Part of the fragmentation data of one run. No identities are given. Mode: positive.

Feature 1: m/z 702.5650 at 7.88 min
{"msms": [[153.1019, 44], [184.0769, 114], [244.0305, 44], [347.1773, 46], [348.2892, 1000], [349.2435, 54], [349.2904, 333], [350.2994, 56], [377.2621, 393], [378.3027, 41]]}

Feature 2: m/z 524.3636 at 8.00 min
{"msms": [[104.1095, 164], [105.1034, 50], [109.1041, 63], [125.0028, 79], [163.0242, 55], [184.0731, 1000], [185.0700, 140], [186.0703, 61], [258.1006, 83], [341.2572, 50]]}

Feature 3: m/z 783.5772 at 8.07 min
{"msms": [[184.0725, 1000], [185.0759, 28], [403.2809, 498], [404.2852, 148], [405.2830, 22]]}

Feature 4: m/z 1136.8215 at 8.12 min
{"msms": [[625.5233, 23], [749.5132, 64], [750.5104, 27], [808.5834, 1000], [809.5780, 484], [810.5956, 151], [811.6002, 34]]}

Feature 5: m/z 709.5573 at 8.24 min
{"msms": [[349.2053, 93], [350.1963, 39], [350.2215, 59], [351.2309, 101], [352.2365, 111], [353.2646, 882], [354.2679, 265], [355.2743, 71], [379.2814, 1000], [380.2829, 196]]}

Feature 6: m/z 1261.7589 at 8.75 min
{"msms": [[186.0747, 50], [204.0874, 173], [366.0622, 27], [366.1384, 1000], [367.1404, 166], [368.1420, 26], [572.5222, 25]]}

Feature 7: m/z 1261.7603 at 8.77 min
{"msms": [[186.0774, 48], [204.0840, 136], [205.0895, 22], [366.1385, 1000], [367.1400, 130], [368.1387, 44]]}

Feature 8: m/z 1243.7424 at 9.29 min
{"msms": [[186.0701, 76], [204.0894, 147], [366.1378, 1000], [367.1369, 104], [368.1127, 53], [369.1148, 46], [597.2000, 38]]}

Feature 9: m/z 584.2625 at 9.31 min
{"msms": [[213.1033, 57], [227.1183, 48], [228.1078, 60], [258.0962, 51], [271.0961, 55], [286.1300, 288], [299.1346, 1000], [300.1444, 331], [301.1552, 57], [558.0092, 74]]}

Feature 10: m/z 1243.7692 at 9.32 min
{"msms": [[145.0762, 31], [184.0528, 35], [204.0895, 247], [205.0816, 45], [366.1379, 1000], [367.1417, 138], [368.1483, 33], [528.1993, 54], [536.5097, 52]]}

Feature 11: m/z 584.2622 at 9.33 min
{"msms": [[211.0880, 85], [213.1041, 88], [227.0952, 85], [253.1342, 72], [271.1361, 100], [286.1158, 252], [286.1358, 267], [299.1393, 1000], [300.1443, 223], [569.2382, 71]]}

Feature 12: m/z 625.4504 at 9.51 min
{"msms": [[165.0900, 1000], [166.0919, 154], [415.9644, 62], [431.3866, 132], [432.3966, 75], [540.0112, 112], [558.0253, 69], [622.0324, 705], [622.9917, 124], [623.0285, 252]]}

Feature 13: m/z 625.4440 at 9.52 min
{"msms": [[141.0192, 98], [165.0892, 408], [331.9582, 84], [394.9804, 68], [415.9890, 102], [477.9776, 82], [540.0063, 189], [558.0135, 84], [622.0311, 1000], [623.0392, 391]]}

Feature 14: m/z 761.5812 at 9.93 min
{"msms": [[132.0877, 58], [184.0432, 87], [184.0743, 1000], [185.0735, 106], [355.0721, 60], [757.5529, 91], [757.5980, 87], [758.5757, 155], [761.5787, 81]]}

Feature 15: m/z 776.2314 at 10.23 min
{"msms": [[223.0653, 441], [281.0504, 159], [285.0080, 229], [297.0850, 158], [299.0628, 318], [355.0724, 1000], [356.0717, 263], [359.0283, 403], [371.1080, 343], [429.0888, 244]]}

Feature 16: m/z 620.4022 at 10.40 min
{"msms": [[123.9977, 146], [331.9618, 160], [351.9792, 138], [415.9889, 311], [457.9976, 215], [477.9984, 258], [478.9607, 147], [540.0170, 1000], [557.9862, 345], [558.0241, 215]]}

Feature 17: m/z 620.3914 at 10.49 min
{"msms": [[248.9764, 238], [351.9506, 205], [393.9296, 190], [415.9767, 257], [455.9791, 240], [475.9870, 272], [477.9927, 480], [540.0128, 1000], [541.0084, 264], [558.0107, 380]]}

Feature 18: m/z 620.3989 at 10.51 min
{"msms": [[333.9524, 234], [351.9630, 225], [393.9403, 248], [393.9722, 248], [413.9585, 267], [415.9893, 283], [476.0020, 342], [478.0064, 310], [540.0098, 1000], [558.0139, 285]]}

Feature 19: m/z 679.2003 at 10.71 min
{"msms": [[142.9360, 1000], [144.9342, 70], [164.9173, 70], [259.2406, 65], [264.8305, 68], [318.0813, 72], [551.3059, 64], [607.3928, 116], [622.0166, 143], [664.4598, 61]]}

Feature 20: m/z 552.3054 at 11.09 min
{"msms": [[93.0717, 52], [132.9858, 46], [142.9374, 1000], [144.9376, 135], [160.9470, 49], [298.3311, 91], [511.3025, 68], [550.6232, 215]]}

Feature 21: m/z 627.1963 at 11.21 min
{"msms": [[80.9477, 56], [140.0728, 56], [142.9373, 166], [164.9142, 104], [222.8775, 1000], [224.8735, 212], [569.3640, 94], [569.3932, 86], [570.3910, 56], [571.3868, 53]]}

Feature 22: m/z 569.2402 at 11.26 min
{"msms": [[142.9376, 132], [162.0469, 37], [164.9182, 1000], [166.9117, 37], [183.9505, 37], [200.8920, 88], [299.3128, 37], [406.8683, 33], [456.7111, 33], [511.2840, 40]]}

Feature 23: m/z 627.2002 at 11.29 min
{"msms": [[142.9378, 66], [164.9214, 251], [166.9151, 119], [198.8494, 55], [222.8779, 1000], [224.8773, 173], [299.3066, 45], [335.9137, 48], [512.2852, 46], [569.3848, 68]]}

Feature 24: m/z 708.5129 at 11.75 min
{"msms": [[439.1995, 73], [495.2622, 653], [496.2637, 179], [551.3250, 1000], [552.3299, 306], [607.3894, 790], [608.3915, 398], [609.4044, 71], [663.4518, 549], [664.4568, 274]]}

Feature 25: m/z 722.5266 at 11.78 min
{"msms": [[222.8820, 75], [495.2422, 89], [495.2751, 156], [551.3213, 143], [607.3726, 81], [639.4976, 144], [663.4313, 75], [663.5026, 76], [664.4637, 127], [685.4316, 1000]]}

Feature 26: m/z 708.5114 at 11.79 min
{"msms": [[439.2014, 89], [495.2626, 739], [496.2662, 221], [551.3252, 1000], [552.3301, 348], [607.3883, 975], [608.3926, 354], [609.3942, 86], [663.4512, 635], [664.4532, 312]]}

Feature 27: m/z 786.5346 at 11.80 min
{"msms": [[122.0962, 167], [123.0934, 118], [124.0856, 1000], [184.0710, 188], [495.2561, 72], [496.2743, 66], [551.3048, 57], [564.9844, 57], [607.3719, 58], [663.4673, 54]]}

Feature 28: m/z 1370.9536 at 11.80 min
{"msms": [[308.3231, 41], [437.1949, 43], [663.4457, 190], [664.4288, 67], [664.4573, 64], [708.3771, 55], [708.5085, 1000], [709.4899, 381], [710.5191, 106], [711.4756, 54]]}

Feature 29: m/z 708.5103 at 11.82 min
{"msms": [[439.2054, 114], [495.2663, 782], [496.2684, 210], [551.3290, 1000], [552.3310, 371], [607.3930, 799], [608.3971, 388], [609.3935, 75], [663.4475, 479], [664.4579, 233]]}

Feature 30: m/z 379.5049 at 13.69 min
{"msms": [[113.9648, 183], [115.9577, 923], [133.9693, 1000], [226.8958, 221], [253.8802, 174], [335.1664, 286], [336.1650, 211], [337.1829, 167], [355.1950, 145], [373.9554, 138]]}

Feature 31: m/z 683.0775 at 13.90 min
{"msms": [[290.9318, 47], [328.1673, 48], [392.8108, 47], [466.7651, 43], [558.7789, 43], [621.9639, 147], [622.0263, 1000], [623.0353, 216], [655.3158, 49]]}

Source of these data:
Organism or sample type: Mus musculus
MS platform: maXis
Health: healthy
Extract: methanol-water (7:3)
Material: jejunum
Background: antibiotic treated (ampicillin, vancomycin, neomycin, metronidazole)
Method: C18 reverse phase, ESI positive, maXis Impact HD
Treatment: gavage of Tyrosocholic acid
Title: Antibiotic Mice All Tissue
Accession: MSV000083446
